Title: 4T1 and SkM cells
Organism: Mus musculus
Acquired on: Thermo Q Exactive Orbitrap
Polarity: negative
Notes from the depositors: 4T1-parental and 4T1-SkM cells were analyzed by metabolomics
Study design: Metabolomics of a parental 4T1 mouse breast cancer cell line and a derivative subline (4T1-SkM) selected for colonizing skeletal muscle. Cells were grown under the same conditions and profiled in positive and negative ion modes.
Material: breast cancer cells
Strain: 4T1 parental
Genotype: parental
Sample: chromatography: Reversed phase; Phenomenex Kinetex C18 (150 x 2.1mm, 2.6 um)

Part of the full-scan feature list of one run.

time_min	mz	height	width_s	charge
2.75	106.040	6.3e5	2	1
2.81	106.040	6.3e5	2	-
2.91	255.233	6.7e6	2	1
2.91	585.528	6.3e5	2	1
2.91	301.238	1.9e5	2	1
2.91	351.221	1.6e5	2	1
2.95	281.249	5.5e5	3	1
3.11	417.322	1.3e5	2	1
3.13	269.249	2.0e5	2	1
3.21	106.040	1.4e6	2	-
3.22	107.035	1.4e5	2	-
3.22	131.035	1.1e5	3	-
3.23	365.265	9.1e5	68	-
3.23	367.262	3.3e5	68	1
3.23	135.944	1.9e5	27	-
3.23	534.409	1.3e5	29	1
3.30	533.406	3.2e5	50	-
3.30	366.268	2.1e5	68	-
3.34	131.035	1.8e5	2	1
3.34	145.051	1.3e5	3	-
3.35	92.024	1.5e5	2	-
3.35	90.008	1.2e5	2	-
3.38	90.008	1.4e5	3	-
3.40	613.560	2.9e5	3	1
3.40	379.252	1.4e5	3	1
3.41	283.264	3.4e6	3	1
3.41	329.270	1.1e5	3	1
3.54	106.040	2.9e6	8	1
3.54	145.051	1.8e5	6	-
3.54	133.051	1.2e5	6	-
3.54	130.040	1.2e5	6	-
3.54	83.024	4.3e5	11	-
3.57	107.035	3.0e5	9	-
3.57	92.024	1.7e5	8	1
3.57	90.008	1.3e5	5	-
3.66	509.362	2.1e5	44	-
3.66	365.219	1.2e5	21	-
3.75	116.927	9.6e6	10	-
3.75	117.927	1.4e6	10	1
3.75	375.294	8.0e5	3	1
